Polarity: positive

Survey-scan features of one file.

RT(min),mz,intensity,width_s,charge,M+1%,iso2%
3.48,279.092,8.3e3,6,-,-,-
3.48,720.795,5.4e3,2,2,58,-
3.48,701.820,4.0e3,2,2,63,-
3.50,331.209,8.8e3,4,1,16,-
3.51,98.985,4.4e3,2,-,-,-
3.52,198.941,1.7e4,2,-,-,-
3.52,188.920,1.3e4,1,-,-,-
3.52,280.095,6.8e3,3,-,-,-
3.52,259.991,6.3e3,2,-,-,-
3.52,216.951,4.4e3,76,-,-,-
3.52,239.966,8.0e3,35,-,-,-
3.52,126.991,5.3e3,18,-,-,-
3.52,169.045,3.8e3,181,-,-,-
3.53,255.010,3.4e3,5,-,-,-
3.54,882.891,4.0e3,2,2,87,-
3.54,620.256,2.1e4,2,2,64,-
3.54,171.150,1.3e4,2,-,-,-
3.54,686.932,6.1e3,3,-,-,-
3.54,687.131,5.7e3,4,-,-,-
3.54,601.282,4.9e3,2,2,63,-
3.54,679.355,4.7e3,1,2,66,-
3.54,612.269,4.4e3,2,1,35,-
3.54,426.489,3.9e3,2,3,54,-
3.54,639.229,3.5e3,2,2,74,-
3.55,279.092,8.3e3,3,-,-,-
3.55,687.138,5.4e3,3,-,-,-
3.55,687.334,4.3e3,4,-,-,-
3.55,543.776,3.4e3,2,2,72,-
3.55,678.579,6.0e3,2,-,-,-
3.55,678.970,4.0e3,2,-,-,-
3.55,544.026,3.8e3,2,-,-,-
3.56,678.569,7.6e3,3,-,-,-
3.56,678.775,6.6e3,2,-,-,-
3.56,847.963,6.1e3,2,2,63,-
3.56,678.374,4.2e3,1,-,-,-
3.56,648.764,1.4e4,2,2,54,-
3.56,629.794,5.2e3,2,2,69,-
3.58,199.188,5.0e3,126,-,-,-
3.58,279.096,8.0e3,2,-,-,-
3.59,257.979,4.7e3,9,-,-,-
